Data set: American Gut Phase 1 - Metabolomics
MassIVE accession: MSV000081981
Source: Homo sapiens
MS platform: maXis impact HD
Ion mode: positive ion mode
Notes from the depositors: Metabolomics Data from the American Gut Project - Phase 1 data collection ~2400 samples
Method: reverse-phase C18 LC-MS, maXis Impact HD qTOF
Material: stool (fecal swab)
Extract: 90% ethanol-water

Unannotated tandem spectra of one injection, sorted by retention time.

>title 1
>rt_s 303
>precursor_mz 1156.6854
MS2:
peak(1156.6823, 100);
peak(212.1648, 21);
peak(601.3566, 19);
peak(488.2707, 18);
peak(669.4124, 18);
peak(945.5370, 17);
peak(538.3199, 17);
peak(556.3336, 17);
peak(425.2404, 13);
peak(426.2370, 11);
peak(1030.1428, 10);
peak(602.3405, 9);
peak(1138.6624, 9);
peak(752.4515, 8);
peak(443.2518, 8);
peak(425.1838, 8);
peak(214.0814, 7);
peak(215.1400, 7);
peak(372.1892, 7);
peak(591.2743, 7);
peak(213.1718, 7);
peak(539.3148, 7)

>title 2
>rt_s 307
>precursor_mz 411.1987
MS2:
peak(411.2023, 100);
peak(409.2199, 21);
peak(367.1844, 15);
peak(351.1750, 12);
peak(349.1870, 11);
peak(151.1491, 9);
peak(409.1646, 9);
peak(171.1326, 9);
peak(86.0621, 8);
peak(301.9242, 7);
peak(404.7590, 7);
peak(91.0603, 7);
peak(175.1502, 7);
peak(193.1161, 7);
peak(334.2506, 7);
peak(79.0542, 6);
peak(363.3247, 6);
peak(219.1763, 6);
peak(241.0964, 6);
peak(180.0890, 6);
peak(291.1622, 6);
peak(117.0708, 6)

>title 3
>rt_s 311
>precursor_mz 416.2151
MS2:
peak(119.0852, 100);
peak(120.0874, 16);
peak(135.0802, 14);
peak(416.2159, 5)

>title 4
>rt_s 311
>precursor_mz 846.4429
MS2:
peak(415.2121, 100);
peak(119.0855, 64);
peak(437.1918, 58);
peak(432.2370, 38);
peak(135.0812, 20);
peak(416.2141, 17);
peak(438.1967, 12);
peak(281.1350, 12);
peak(147.0643, 11);
peak(129.0563, 8);
peak(397.2094, 8);
peak(417.2228, 7);
peak(434.2431, 6);
peak(120.0853, 5);
peak(844.3534, 5);
peak(215.1619, 5);
peak(791.0520, 5);
peak(425.2610, 4);
peak(136.9204, 4);
peak(843.4149, 4);
peak(205.0994, 4)

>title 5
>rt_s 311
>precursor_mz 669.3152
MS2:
peak(357.1488, 100);
peak(343.1352, 35);
peak(358.1527, 35);
peak(437.1970, 30);
peak(439.2086, 15);
peak(666.1984, 14);
peak(436.6812, 12);
peak(252.0760, 9);
peak(283.0128, 9);
peak(393.1702, 8);
peak(257.1634, 8);
peak(311.0319, 8);
peak(499.1121, 8);
peak(576.1525, 8);
peak(336.1206, 7);
peak(438.1739, 7);
peak(251.0935, 7);
peak(622.0365, 7);
peak(385.1989, 7);
peak(438.2193, 7);
peak(128.0618, 7);
peak(359.1395, 7)

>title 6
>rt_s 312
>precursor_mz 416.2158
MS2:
peak(119.0850, 100);
peak(135.0799, 14);
peak(120.0890, 12);
peak(107.0875, 5);
peak(147.0668, 4);
peak(416.2167, 4)

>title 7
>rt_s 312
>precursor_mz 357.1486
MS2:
peak(357.1467, 100);
peak(135.1174, 13);
peak(123.1170, 9);
peak(205.9512, 9);
peak(318.1995, 9);
peak(269.1972, 7);
peak(355.1440, 7);
peak(209.0307, 7);
peak(315.1897, 7);
peak(325.1855, 6);
peak(355.2527, 6);
peak(98.9776, 6);
peak(313.1825, 5);
peak(331.1826, 5)

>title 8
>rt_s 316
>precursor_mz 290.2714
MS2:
peak(290.2712, 100);
peak(242.2506, 23);
peak(243.2501, 8);
peak(246.2131, 4);
peak(272.2741, 4);
peak(227.2052, 4);
peak(199.1449, 3);
peak(122.0842, 3);
peak(226.9326, 3);
peak(97.9667, 3);
peak(197.1424, 3)

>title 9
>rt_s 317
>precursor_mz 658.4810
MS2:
peak(117.0900, 100);
peak(175.1317, 41);
peak(233.1726, 34);
peak(658.4777, 21);
peak(357.1435, 19);
peak(115.0724, 17);
peak(383.1591, 14);
peak(473.1774, 12);
peak(351.2796, 11);
peak(181.0119, 11);
peak(655.3267, 11);
peak(173.1157, 10);
peak(291.2145, 10);
peak(294.1561, 9);
peak(191.1291, 9);
peak(228.1723, 9);
peak(599.4301, 8);
peak(373.1442, 8);
peak(176.1379, 8);
peak(95.0154, 7);
peak(251.1830, 7);
peak(325.2785, 7)

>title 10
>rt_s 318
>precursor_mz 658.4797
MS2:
peak(117.0922, 100);
peak(175.1338, 52);
peak(233.1742, 43);
peak(118.0960, 12);
peak(655.2836, 9);
peak(176.1389, 8);
peak(291.2151, 8);
peak(157.1271, 8);
peak(341.1577, 7);
peak(243.1308, 6);
peak(620.0562, 6);
peak(656.3903, 6);
peak(99.0808, 5);
peak(135.1045, 5);
peak(234.1844, 5);
peak(449.2457, 5);
peak(237.1412, 5);
peak(81.0711, 5);
peak(407.2905, 5);
peak(115.0729, 5);
peak(543.3002, 5);
peak(639.0214, 5)

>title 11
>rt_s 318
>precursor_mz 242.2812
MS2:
peak(242.2839, 100);
peak(85.1002, 12);
peak(105.0697, 6);
peak(188.9868, 5);
peak(139.9593, 3)

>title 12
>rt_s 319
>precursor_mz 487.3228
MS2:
peak(487.3226, 100);
peak(426.1421, 27);
peak(383.0937, 20);
peak(444.1529, 17);
peak(443.1588, 14);
peak(303.8139, 13);
peak(403.1235, 12);
peak(442.1994, 11);
peak(445.2779, 11);
peak(357.1476, 11);
peak(439.2214, 10);
peak(367.1100, 10);
peak(402.2830, 9);
peak(419.1862, 9);
peak(145.0580, 8);
peak(191.1396, 8);
peak(480.2569, 8);
peak(118.0723, 8);
peak(309.1641, 8);
peak(312.2681, 8);
peak(363.0532, 8);
peak(137.0688, 7)

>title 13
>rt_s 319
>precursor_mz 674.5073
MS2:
peak(674.4983, 100);
peak(359.1548, 43);
peak(358.1389, 40);
peak(671.3488, 40);
peak(102.0647, 38);
peak(504.7934, 38);
peak(657.4966, 37);
peak(631.1752, 33);
peak(281.1482, 32);
peak(620.8288, 32);
peak(357.1544, 31);
peak(89.0598, 29);
peak(91.0538, 29);
peak(501.1281, 29);
peak(659.4891, 29);
peak(233.1750, 28);
peak(353.2728, 28);
peak(496.8429, 28);
peak(464.9978, 27);
peak(473.5700, 27);
peak(529.2654, 27);
peak(599.1505, 27)

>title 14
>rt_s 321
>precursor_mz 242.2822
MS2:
peak(125.9626, 100);
peak(141.0675, 84);
peak(180.0356, 72);
peak(226.1816, 69);
peak(145.0150, 56)

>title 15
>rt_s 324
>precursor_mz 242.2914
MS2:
peak(123.1173, 100);
peak(89.0599, 36)

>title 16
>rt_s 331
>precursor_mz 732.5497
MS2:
peak(732.5536, 100);
peak(715.5358, 84);
peak(382.2251, 50);
peak(117.0885, 48);
peak(175.1313, 46);
peak(371.1652, 46);
peak(716.5174, 46);
peak(385.1753, 44);
peak(729.4436, 44);
peak(91.0556, 38);
peak(292.2106, 38);
peak(430.2877, 38);
peak(119.0864, 36);
peak(171.1149, 36);
peak(403.1942, 36);
peak(459.3424, 36);
peak(407.1972, 35);
peak(625.3347, 35);
peak(89.0619, 34);
peak(147.0833, 34);
peak(297.1832, 34);
peak(293.1873, 32)

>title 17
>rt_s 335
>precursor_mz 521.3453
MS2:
peak(184.0732, 100);
peak(519.2849, 9);
peak(195.0022, 7);
peak(125.0009, 6);
peak(458.3118, 4)

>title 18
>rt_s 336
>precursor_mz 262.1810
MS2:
peak(262.1821, 100);
peak(244.1681, 53);
peak(229.1452, 21);
peak(214.1229, 9);
peak(230.1538, 6);
peak(245.1712, 5);
peak(130.1114, 3);
peak(130.0780, 3);
peak(136.1128, 3)

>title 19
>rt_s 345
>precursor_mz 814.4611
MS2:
peak(488.2727, 100);
peak(445.2313, 42);
peak(489.2781, 28);
peak(737.4856, 13);
peak(428.1770, 10);
peak(446.2264, 10);
peak(791.0085, 9);
peak(325.2743, 8);
peak(698.7909, 8);
peak(427.2212, 8);
peak(599.3567, 8);
peak(433.1888, 8);
peak(179.1054, 8);
peak(691.3352, 7);
peak(733.3672, 7);
peak(811.3535, 7);
peak(553.5327, 7);
peak(731.4467, 7);
peak(93.0710, 6);
peak(385.0882, 6);
peak(375.2664, 6);
peak(466.2975, 6)

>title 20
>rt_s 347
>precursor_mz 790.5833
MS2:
peak(175.1343, 100);
peak(790.5821, 98);
peak(614.8762, 71);
peak(117.0894, 70);
peak(294.1446, 68);
peak(369.2059, 57);
peak(206.0407, 56);
peak(504.3121, 56);
peak(428.9791, 54);
peak(177.1151, 51);
peak(341.1087, 51);
peak(99.0764, 48);
peak(176.1343, 48);
peak(451.1996, 48);
peak(225.1634, 46);
peak(523.3802, 46);
peak(752.3685, 46);
peak(517.2853, 44);
peak(564.3583, 44);
peak(608.2939, 44);
peak(178.1147, 43);
peak(732.3801, 43)

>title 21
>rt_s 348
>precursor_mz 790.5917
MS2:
peak(790.5989, 100);
peak(694.4858, 88);
peak(693.4785, 62);
peak(247.1389, 39);
peak(660.3524, 38);
peak(755.2651, 37);
peak(117.0685, 36);
peak(787.4359, 35);
peak(115.0716, 31);
peak(305.2007, 29);
peak(325.2730, 29);
peak(481.0697, 28);
peak(181.0955, 27);
peak(280.1750, 27);
peak(426.0928, 27);
peak(461.2764, 26);
peak(476.2962, 26);
peak(101.0854, 25);
peak(133.0883, 25);
peak(578.9398, 24);
peak(119.0856, 23);
peak(145.0232, 23)

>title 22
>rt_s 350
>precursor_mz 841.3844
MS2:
peak(841.3912, 100);
peak(839.3937, 45);
peak(502.2877, 40);
peak(839.4395, 30);
peak(339.2915, 19);
peak(503.2935, 19);
peak(385.1778, 16);
peak(406.3418, 16);
peak(777.8466, 14);
peak(601.2924, 14);
peak(184.1228, 12);
peak(459.2501, 12);
peak(145.9858, 12);
peak(781.3536, 12);
peak(479.2613, 11);
peak(661.3068, 11);
peak(341.3085, 11);
peak(490.1731, 11);
peak(381.2417, 10);
peak(838.5698, 10);
peak(522.3002, 10);
peak(136.1584, 10)

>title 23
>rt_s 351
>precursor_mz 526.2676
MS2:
peak(526.2661, 100);
peak(353.3024, 60);
peak(465.2455, 57);
peak(405.2278, 50);
peak(524.2814, 38);
peak(147.1134, 16);
peak(345.2027, 16);
peak(203.1785, 16);
peak(133.1023, 14);
peak(464.2715, 14);
peak(120.0903, 12);
peak(523.2966, 11);
peak(83.0844, 11);
peak(109.0977, 10);
peak(221.1942, 10);
peak(463.1368, 10);
peak(467.3154, 10);
peak(204.1809, 9);
peak(339.2898, 9);
peak(230.1967, 9);
peak(303.0801, 8);
peak(447.2404, 8)

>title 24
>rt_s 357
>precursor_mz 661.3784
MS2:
peak(661.3809, 100);
peak(89.0580, 11);
peak(256.2303, 9);
peak(133.0836, 9);
peak(619.0475, 8);
peak(473.0857, 8);
peak(157.0959, 7);
peak(210.1090, 7);
peak(219.1285, 7);
peak(285.2113, 7);
peak(658.1107, 7);
peak(419.2230, 7);
peak(161.1372, 7);
peak(176.1393, 7);
peak(297.2388, 7);
peak(324.3146, 7);
peak(482.1542, 7);
peak(585.2053, 7);
peak(636.4376, 6);
peak(117.0924, 6);
peak(199.1475, 6);
peak(303.2331, 6)

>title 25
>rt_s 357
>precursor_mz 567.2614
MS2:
peak(567.2606, 100);
peak(539.2639, 17);
peak(408.2003, 12);
peak(166.0844, 12);
peak(433.2105, 11);
peak(457.2077, 11);
peak(362.2103, 10);
peak(495.2440, 9);
peak(407.1855, 9);
peak(184.0785, 8);
peak(349.1523, 8);
peak(433.2552, 8);
peak(480.2154, 8);
peak(190.0959, 8);
peak(325.2070, 8);
peak(393.2133, 8);
peak(561.3645, 8);
peak(155.0839, 8);
peak(211.1272, 8);
peak(303.1528, 8);
peak(507.2773, 8);
peak(527.2810, 8)

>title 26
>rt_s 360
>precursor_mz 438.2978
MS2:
peak(438.3004, 100);
peak(266.2821, 54);
peak(364.2627, 15);
peak(267.2906, 13);
peak(121.1000, 12);
peak(98.9853, 11);
peak(285.2952, 11);
peak(198.0560, 10);
peak(229.1188, 9);
peak(429.1425, 9);
peak(227.1757, 9);
peak(398.2952, 9);
peak(294.1607, 8);
peak(93.0705, 8);
peak(395.2594, 8);
peak(422.3648, 8);
peak(160.0938, 7);
peak(179.0909, 7);
peak(221.1528, 7);
peak(107.0875, 7);
peak(420.3003, 7);
peak(133.0991, 7)

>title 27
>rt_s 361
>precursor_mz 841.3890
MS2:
peak(841.3828, 100);
peak(781.3719, 21);
peak(601.3056, 16);
peak(839.4181, 15);
peak(502.2888, 13);
peak(279.2147, 13);
peak(171.1124, 12);
peak(661.3169, 12);
peak(837.4865, 11);
peak(721.3408, 10);
peak(782.3912, 10);
peak(594.4322, 9);
peak(602.3015, 8);
peak(83.0870, 8);
peak(93.0716, 8);
peak(105.0705, 8);
peak(539.2992, 8);
peak(811.0010, 8);
peak(281.2262, 8);
peak(693.4095, 8);
peak(500.3540, 7);
peak(179.1002, 7)

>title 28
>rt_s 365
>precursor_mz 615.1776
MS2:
peak(613.1764, 100);
peak(615.1754, 52);
peak(469.1382, 34);
peak(585.1878, 29);
peak(587.1823, 19);
peak(571.1627, 17);
peak(470.1488, 17);
peak(456.1189, 16);
peak(570.1581, 15);
peak(133.0868, 13);
peak(471.1022, 13);
peak(485.1228, 12);
peak(471.1407, 12);
peak(590.1642, 11);
peak(442.0999, 11);
peak(502.1377, 10);
peak(586.1841, 10);
peak(124.0870, 10);
peak(613.3434, 9);
peak(603.3792, 9);
peak(188.1035, 9);
peak(262.2356, 9)

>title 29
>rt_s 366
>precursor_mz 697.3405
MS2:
peak(697.3456, 100);
peak(695.3619, 23);
peak(89.0603, 20);
peak(637.3209, 18);
peak(227.1784, 16);
peak(575.3231, 13);
peak(337.2156, 12);
peak(121.0617, 11);
peak(159.1219, 11);
peak(517.2783, 10);
peak(102.0697, 10);
peak(458.2619, 10);
peak(638.3185, 10);
peak(133.0851, 10);
peak(451.2338, 9);
peak(247.2053, 9);
peak(407.1993, 9);
peak(166.0916, 8);
peak(161.1355, 8);
peak(187.0914, 8);
peak(85.0978, 8);
peak(197.0723, 8)

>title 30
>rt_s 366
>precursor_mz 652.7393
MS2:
peak(133.0859, 100);
peak(652.7307, 56);
peak(89.0611, 42);
peak(651.0804, 36);
peak(177.1119, 35);
peak(247.2028, 32);
peak(451.2302, 24);
peak(167.0957, 21);
peak(647.0482, 17);
peak(168.1046, 17);
peak(295.1676, 16);
peak(232.1324, 15);
peak(165.0894, 15);
peak(388.2774, 15);
peak(291.2365, 14);
peak(458.9803, 14);
peak(147.0807, 13);
peak(375.1984, 13);
peak(407.2006, 13);
peak(85.0995, 12);
peak(270.1223, 12);
peak(358.8487, 12)

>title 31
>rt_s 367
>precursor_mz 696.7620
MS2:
peak(696.7596, 100);
peak(177.1148, 41);
peak(315.2330, 36);
peak(188.0981, 32);
peak(221.1409, 32);
peak(637.3167, 29);
peak(695.1078, 28);
peak(89.0609, 26);
peak(694.7697, 25);
peak(133.0850, 24);
peak(334.2177, 24);
peak(577.3031, 24);
peak(636.3444, 23);
peak(255.2128, 21);
peak(457.2554, 21);
peak(131.0863, 21);
peak(617.3461, 18);
peak(693.7873, 18);
peak(195.0892, 17);
peak(495.2700, 16);
peak(131.0670, 16);
peak(341.1929, 16)

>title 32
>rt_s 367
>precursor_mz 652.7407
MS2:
peak(89.0596, 100);
peak(652.7406, 89);
peak(177.1132, 52);
peak(133.0880, 47);
peak(650.7505, 39);
peak(87.0428, 35);
peak(232.1302, 32);
peak(291.2345, 32);
peak(451.2293, 28);
peak(646.7172, 24);
peak(188.1002, 23);
peak(323.8580, 21);
peak(647.3414, 21);
peak(155.1014, 21);
peak(407.2034, 20);
peak(362.2220, 19);
peak(377.2361, 18);
peak(175.0981, 18);
peak(495.2423, 18);
peak(210.1150, 17);
peak(233.0688, 17);
peak(171.0132, 17)

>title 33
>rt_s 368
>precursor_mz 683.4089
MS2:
peak(683.4070, 100);
peak(681.7612, 53);
peak(89.0609, 44);
peak(177.1120, 36);
peak(166.0901, 34);
peak(680.4387, 33);
peak(133.0863, 30);
peak(188.1031, 25);
peak(144.0787, 18);
peak(451.2290, 17);
peak(221.1418, 16);
peak(407.2020, 15);
peak(179.0159, 14);
peak(681.1175, 14);
peak(247.2076, 13);
peak(191.1074, 13);
peak(102.0685, 13);
peak(676.0667, 13);
peak(680.9380, 11);
peak(419.2344, 11);
peak(681.4470, 10);
peak(681.3962, 9)

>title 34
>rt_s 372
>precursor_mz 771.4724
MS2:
peak(771.4631, 100);
peak(768.9861, 46);
peak(769.4874, 36);
peak(89.0584, 19);
peak(133.0855, 11);
peak(247.2065, 9);
peak(177.1111, 8);
peak(221.1377, 7);
peak(291.2300, 5);
peak(363.1769, 4);
peak(760.4612, 3);
peak(131.0720, 3);
peak(407.2047, 3);
peak(451.2352, 3);
peak(287.1459, 3);
peak(767.4979, 3);
peak(728.4150, 3);
peak(121.0663, 3);
peak(199.1276, 3);
peak(175.0982, 2);
peak(265.1671, 2);
peak(317.2487, 2)

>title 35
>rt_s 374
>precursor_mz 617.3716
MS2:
peak(617.3712, 100);
peak(614.8900, 24);
peak(540.0021, 21);
peak(615.3951, 19);
peak(89.0593, 16);
peak(245.9377, 15);
peak(558.0181, 15);
peak(133.0857, 14);
peak(177.1133, 14);
peak(477.9900, 12);
peak(287.9479, 10);
peak(393.9700, 10);
peak(289.9418, 9);
peak(475.9975, 8);
peak(455.9921, 8);
peak(247.9294, 8);
peak(269.9364, 8);
peak(247.2094, 7);
peak(413.9796, 7);
peak(199.1251, 7);
peak(221.1398, 7);
peak(331.9523, 6)

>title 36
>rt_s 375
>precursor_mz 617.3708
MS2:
peak(617.3705, 100);
peak(615.3959, 25);
peak(614.8978, 23);
peak(540.0063, 16);
peak(393.9693, 16);
peak(245.9366, 15);
peak(89.0593, 14);
peak(475.9947, 14);
peak(477.9888, 13);
peak(133.0858, 13);
peak(558.0129, 10);
peak(289.9421, 10);
peak(455.9862, 9);
peak(290.9265, 9);
peak(331.9523, 8);
peak(287.9448, 8);
peak(329.9585, 8);
peak(606.8794, 8);
peak(177.1122, 8);
peak(247.9335, 8);
peak(243.9389, 8);
peak(311.9482, 8)

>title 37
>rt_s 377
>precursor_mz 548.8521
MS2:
peak(548.8564, 100);
peak(540.8472, 64);
peak(89.0598, 60);
peak(165.0908, 59);
peak(221.1392, 45);
peak(247.2016, 40);
peak(133.0858, 37);
peak(540.3350, 37);
peak(491.2968, 34);
peak(265.1656, 33);
peak(177.1129, 32);
peak(291.2343, 32);
peak(85.1019, 30);
peak(121.0643, 29);
peak(276.1546, 29);
peak(451.2313, 29);
peak(474.7935, 29);
peak(311.1926, 28);
peak(335.2576, 27);
peak(210.1201, 26);
peak(475.7948, 26);
peak(231.2093, 25)

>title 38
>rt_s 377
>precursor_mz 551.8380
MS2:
peak(551.8342, 100);
peak(133.0856, 22);
peak(548.8534, 15);
peak(89.0581, 13);
peak(493.2788, 13);
peak(371.2583, 11);
peak(165.0905, 10);
peak(291.2291, 10);
peak(177.1121, 9);
peak(209.1208, 8);
peak(541.3465, 7);
peak(124.0807, 7);
peak(247.2055, 7);
peak(155.0980, 6);
peak(298.1675, 6);
peak(131.0711, 6);
peak(451.2293, 6);
peak(549.3626, 6);
peak(221.1441, 6);
peak(299.1799, 6);
peak(540.8387, 6);
peak(149.1344, 6)

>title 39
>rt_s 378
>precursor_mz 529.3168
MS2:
peak(529.3182, 100);
peak(526.8414, 10);
peak(133.0876, 8);
peak(526.3184, 8);
peak(188.0975, 7);
peak(247.2028, 7);
peak(518.3331, 7);
peak(89.0565, 7);
peak(527.3315, 7);
peak(177.1140, 7);
peak(85.0992, 6);
peak(518.8312, 6);
peak(289.6972, 6);
peak(199.1238, 6);
peak(127.1530, 5);
peak(526.8077, 5);
peak(121.0640, 5);
peak(411.2757, 5);
peak(87.0438, 5);
peak(276.1580, 4);
peak(289.1866, 4);
peak(232.1351, 4)

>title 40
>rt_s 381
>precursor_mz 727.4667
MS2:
peak(727.4601, 100);
peak(725.3686, 12);
peak(641.3590, 5);
peak(642.3550, 3);
peak(605.3329, 3);
peak(724.4033, 3);
peak(724.9578, 2);
peak(665.3380, 2);
peak(485.2915, 2);
peak(606.3265, 2);
peak(133.0872, 2);
peak(725.4788, 2);
peak(261.2195, 2);
peak(161.1245, 1);
peak(665.3783, 1);
peak(287.1541, 1);
peak(666.3614, 1);
peak(189.1657, 1);
peak(345.2369, 1);
peak(724.5180, 1);
peak(101.0596, 1);
peak(376.1914, 1)

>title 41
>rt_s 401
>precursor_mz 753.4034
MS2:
peak(753.4043, 100);
peak(751.4266, 28);
peak(751.5277, 20);
peak(573.3473, 17);
peak(633.3596, 14);
peak(750.4141, 14);
peak(453.3019, 11);
peak(690.3909, 10);
peak(513.3210, 9);
peak(693.3821, 8);
peak(693.0692, 8);
peak(245.1095, 7);
peak(675.4495, 6);
peak(749.3983, 6);
peak(183.0660, 6);
peak(175.1480, 6);
peak(389.3089, 6);
peak(662.1159, 6);
peak(119.0885, 6);
peak(165.1248, 5);
peak(393.2747, 5);
peak(692.9105, 5)

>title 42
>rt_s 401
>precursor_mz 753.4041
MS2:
peak(753.4030, 100);
peak(751.5007, 22);
peak(751.4180, 18);
peak(750.4260, 14);
peak(633.3612, 13);
peak(693.3785, 12);
peak(573.3325, 11);
peak(691.3923, 10);
peak(694.3939, 9);
peak(453.2925, 8);
peak(377.0816, 8);
peak(215.1690, 7);
peak(252.1670, 7);
peak(325.2780, 7);
peak(571.3043, 7);
peak(115.0725, 6);
peak(128.0624, 6);
peak(451.2132, 6);
peak(513.3105, 6);
peak(714.3295, 6);
peak(725.2951, 6);
peak(257.1038, 6)

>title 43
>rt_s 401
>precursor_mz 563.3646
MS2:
peak(563.3626, 100);
peak(243.1590, 18);
peak(133.0863, 17);
peak(210.1164, 14);
peak(561.3225, 13);
peak(257.1625, 11);
peak(561.3766, 10);
peak(553.3751, 10);
peak(560.3789, 10);
peak(298.1625, 10);
peak(366.2548, 10);
peak(149.1361, 9);
peak(560.8867, 9);
peak(177.1130, 8);
peak(445.2915, 8);
peak(244.1089, 8);
peak(311.2227, 8);
peak(263.1497, 8);
peak(290.1683, 8);
peak(139.1085, 8);
peak(334.1972, 8);
peak(115.0761, 7)

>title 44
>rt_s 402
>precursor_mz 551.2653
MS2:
peak(551.2650, 100);
peak(408.2268, 13);
peak(133.0860, 12);
peak(549.3348, 11);
peak(508.2437, 11);
peak(407.2271, 9);
peak(435.2173, 8);
peak(461.2798, 8);
peak(523.2796, 7);
peak(371.2285, 6);
peak(188.1052, 6);
peak(535.2433, 6);
peak(221.1383, 5);
peak(420.1922, 5);
peak(298.1683, 5);
peak(419.2318, 5);
peak(89.0582, 5);
peak(124.1142, 4);
peak(477.2195, 4);
peak(166.0933, 4);
peak(495.2748, 4);
peak(87.0427, 4)

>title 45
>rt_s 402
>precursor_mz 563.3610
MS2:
peak(563.3611, 100);
peak(89.0574, 14);
peak(560.8781, 13);
peak(552.3657, 13);
peak(552.8696, 12);
peak(561.4105, 12);
peak(561.3811, 11);
peak(133.0844, 10);
peak(207.1525, 9);
peak(251.0576, 9);
peak(117.1007, 8);
peak(520.5345, 8);
peak(561.3372, 8);
peak(561.3159, 7);
peak(201.1159, 7);
peak(443.3406, 7);
peak(137.1324, 6);
peak(168.1021, 6);
peak(461.2610, 6);
peak(331.1797, 6);
peak(359.1871, 6);
peak(416.0207, 6)

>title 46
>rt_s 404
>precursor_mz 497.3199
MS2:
peak(497.3191, 100);
peak(495.2915, 44);
peak(89.0598, 23);
peak(188.1057, 12);
peak(375.2545, 12);
peak(435.2718, 10);
peak(133.0880, 8);
peak(486.3283, 7);
peak(210.1211, 6);
peak(155.0983, 5);
peak(124.0776, 4);
peak(221.1353, 4);
peak(177.1120, 4);
peak(127.1510, 3);
peak(151.1469, 3);
peak(144.0794, 3);
peak(149.1339, 3);
peak(243.1514, 3);
peak(377.2076, 3);
peak(161.1270, 3);
peak(464.7132, 3);
peak(144.1204, 3)

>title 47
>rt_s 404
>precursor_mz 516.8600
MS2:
peak(516.8571, 100);
peak(89.0585, 91);
peak(188.1040, 85);
peak(333.1835, 82);
peak(177.1115, 80);
peak(133.0850, 79);
peak(144.0789, 74);
peak(508.3470, 71);
peak(417.2447, 70);
peak(508.8470, 61);
peak(315.2929, 59);
peak(418.4552, 57);
peak(193.1304, 52);
peak(187.1191, 51);
peak(279.2019, 51);
peak(99.1126, 50);
peak(276.1561, 50);
peak(113.1317, 48);
peak(421.2437, 48);
peak(254.1407, 45);
peak(227.2378, 41);
peak(345.2505, 41)

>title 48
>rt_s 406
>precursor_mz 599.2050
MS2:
peak(599.1969, 100);
peak(571.2010, 64);
peak(470.1414, 48);
peak(469.1377, 46);
peak(573.2033, 36);
peak(471.1335, 33);
peak(572.2109, 29);
peak(574.2034, 25);
peak(572.1577, 23);
peak(570.1625, 20);
peak(472.1385, 18);
peak(483.1529, 18);
peak(486.1497, 16);
peak(484.1591, 16);
peak(497.1636, 13);
peak(597.1786, 12);
peak(474.1421, 12);
peak(498.1670, 11);
peak(537.1566, 11);
peak(575.1973, 11);
peak(496.1231, 10);
peak(499.1867, 10)

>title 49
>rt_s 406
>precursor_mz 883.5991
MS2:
peak(883.5994, 100);
peak(880.6426, 5);
peak(879.6351, 5);
peak(879.6816, 2);
peak(881.5664, 2);
peak(881.4969, 1);
peak(86.0962, 1);
peak(155.0741, 1);
peak(821.4893, 1);
peak(242.2843, 1);
peak(701.7299, 1);
peak(781.5887, 1);
peak(832.1659, 1);
peak(881.4429, 1);
peak(341.2011, 1);
peak(115.0779, 1);
peak(175.0948, 1);
peak(292.0996, 1);
peak(314.2771, 1);
peak(227.0724, 1);
peak(682.1288, 1);
peak(121.0631, 1)

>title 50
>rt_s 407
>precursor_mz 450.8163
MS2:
peak(351.2016, 100);
peak(442.3029, 84);
peak(177.1141, 74);
peak(89.0581, 71);
peak(188.1022, 61);
peak(442.7990, 49);
peak(144.0750, 45);
peak(155.0993, 45);
peak(133.0853, 43);
peak(83.0835, 37);
peak(254.1415, 32);
peak(166.0908, 29);
peak(261.1188, 27);
peak(340.2075, 27);
peak(80.0536, 26);
peak(276.1437, 26);
peak(221.1374, 23);
peak(440.3235, 22);
peak(362.2187, 21);
peak(386.2722, 21);
peak(232.1125, 20);
peak(353.2321, 20)

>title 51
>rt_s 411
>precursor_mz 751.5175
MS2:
peak(751.5195, 100);
peak(693.3826, 4);
peak(747.5598, 2);
peak(633.3645, 2);
peak(691.4043, 2);
peak(134.0877, 2);
peak(749.4593, 1);
peak(311.2736, 1);
peak(657.5239, 1);
peak(648.3878, 1);
peak(574.3322, 1);
peak(513.3212, 1);
peak(571.3502, 1);
peak(573.3392, 1);
peak(694.3856, 1);
peak(121.0986, 1);
peak(157.1029, 1);
peak(278.1941, 1);
peak(628.2272, 1);
peak(582.3385, 1);
peak(691.4635, 1);
peak(695.4174, 1)

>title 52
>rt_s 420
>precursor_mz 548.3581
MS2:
peak(548.3582, 100);
peak(133.0846, 15);
peak(89.0607, 11);
peak(177.1136, 10);
peak(537.3660, 7);
peak(210.1161, 6);
peak(439.2594, 5);
peak(546.3597, 5);
peak(97.1012, 5);
peak(329.3049, 5);
peak(309.3395, 5);
peak(377.2069, 5);
peak(221.1387, 5);
peak(543.3770, 4);
peak(117.0934, 4);
peak(440.2480, 4);
peak(83.0482, 4);
peak(85.1022, 4);
peak(131.0950, 4);
peak(179.1198, 3);
peak(157.0883, 3);
peak(538.4026, 3)

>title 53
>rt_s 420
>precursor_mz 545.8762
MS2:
peak(439.2617, 100);
peak(177.1117, 84);
peak(89.0588, 80);
peak(186.1261, 74);
peak(210.1234, 73);
peak(133.0850, 72);
peak(232.1316, 67);
peak(374.2900, 67);
peak(333.1859, 66);
peak(157.1017, 62);
peak(537.3681, 54);
peak(102.0680, 48);
peak(176.1048, 48);
peak(155.0957, 47);
peak(275.1964, 43);
peak(352.2391, 38);
peak(525.2880, 38);
peak(534.8784, 38);
peak(85.1009, 37);
peak(257.2238, 36);
peak(330.2441, 36);
peak(157.0647, 35)

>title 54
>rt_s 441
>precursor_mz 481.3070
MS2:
peak(481.3062, 100);
peak(283.2600, 58);
peak(89.0577, 15);
peak(133.0823, 13);
peak(90.0661, 11);
peak(284.2697, 10);
peak(166.0994, 9);
peak(243.0409, 9);
peak(232.1268, 9);
peak(329.1844, 9);
peak(478.8395, 9);
peak(445.3593, 8);
peak(127.1440, 8);
peak(168.1039, 8);
peak(153.0132, 7);
peak(279.1735, 7);
peak(173.1566, 7);
peak(351.6965, 7);
peak(111.1132, 7);
peak(176.0830, 6);
peak(222.1885, 6);
peak(457.2587, 6)

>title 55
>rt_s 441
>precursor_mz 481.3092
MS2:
peak(481.3075, 100);
peak(89.0569, 23);
peak(283.2631, 23);
peak(177.1108, 12);
peak(479.3408, 12);
peak(133.0809, 10);
peak(373.7190, 8);
peak(271.7071, 8);
peak(188.0993, 8);
peak(211.1253, 7);
peak(303.2794, 7);
peak(221.1386, 7);
peak(435.2037, 7);
peak(199.0901, 7);
peak(90.0634, 6);
peak(315.2342, 6);
peak(316.1840, 6);
peak(142.0722, 6);
peak(191.1765, 6);
peak(97.0980, 5);
peak(109.1027, 5);
peak(284.2715, 5)

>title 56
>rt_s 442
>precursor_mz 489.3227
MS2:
peak(489.3258, 100);
peak(478.3349, 9);
peak(89.0585, 8);
peak(177.1112, 8);
peak(188.1021, 6);
peak(377.2186, 6);
peak(487.1955, 6);
peak(254.1601, 5);
peak(199.1219, 5);
peak(283.2658, 5);
peak(486.8773, 5);
peak(487.3087, 5);
peak(486.3838, 4);
peak(373.7052, 4);
peak(487.3639, 4);
peak(336.3228, 4);
peak(113.1333, 4);
peak(487.8220, 4);
peak(166.0942, 4);
peak(294.1892, 4);
peak(467.5604, 4);
peak(210.1144, 4)

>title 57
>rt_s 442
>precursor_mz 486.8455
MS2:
peak(133.0875, 100);
peak(188.1041, 69);
peak(478.3430, 46);
peak(232.1344, 37);
peak(343.3277, 34);
peak(425.2853, 34);
peak(445.3381, 33);
peak(476.3670, 33);
peak(89.9941, 31);
peak(210.1187, 31);
peak(321.1790, 29);
peak(151.1413, 28);
peak(93.0349, 27);
peak(428.3805, 27);
peak(478.8495, 27);
peak(123.1089, 26);
peak(144.0731, 26);
peak(81.0346, 25);
peak(175.1119, 25);
peak(313.2667, 25);
peak(89.0613, 24);
peak(485.1232, 24)

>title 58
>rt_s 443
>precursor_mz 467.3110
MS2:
peak(467.3110, 100);
peak(133.0852, 20);
peak(124.0803, 10);
peak(155.1004, 9);
peak(89.0573, 8);
peak(166.0945, 8);
peak(85.0995, 7);
peak(188.1055, 6);
peak(222.1470, 6);
peak(456.8158, 6);
peak(456.8531, 6);
peak(309.1918, 5);
peak(134.0883, 5);
peak(101.0956, 4);
peak(113.1367, 4);
peak(421.3396, 4);
peak(144.0792, 4);
peak(154.1346, 4);
peak(456.3262, 4);
peak(253.9035, 3);
peak(403.3244, 3);
peak(135.1133, 3)

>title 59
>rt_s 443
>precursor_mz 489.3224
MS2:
peak(489.3227, 100);
peak(487.3166, 17);
peak(133.0859, 14);
peak(244.1773, 11);
peak(102.0549, 10);
peak(486.3249, 10);
peak(119.0678, 9);
peak(79.0522, 8);
peak(177.1143, 8);
peak(198.9512, 8);
peak(265.1644, 8);
peak(469.3585, 8);
peak(470.4308, 8);
peak(481.2564, 8);
peak(149.0984, 7);
peak(207.1740, 7);
peak(415.2788, 7);
peak(87.0432, 6);
peak(89.0575, 6);
peak(337.2864, 6);
peak(418.0479, 6);
peak(395.3488, 6)

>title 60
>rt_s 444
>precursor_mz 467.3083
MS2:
peak(467.3111, 100);
peak(177.1119, 15);
peak(351.1964, 11);
peak(133.0867, 9);
peak(357.2179, 7);
peak(188.1045, 7);
peak(299.0707, 7);
peak(302.1527, 7);
peak(267.1566, 6);
peak(325.2754, 6);
peak(232.1288, 6);
peak(410.8481, 6);
peak(283.1790, 5);
peak(371.1938, 5);
peak(465.1412, 5);
peak(89.0569, 5);
peak(157.0958, 5);
peak(211.2401, 5);
peak(168.0975, 5);
peak(300.0847, 5);
peak(294.3056, 5);
peak(296.1287, 5)
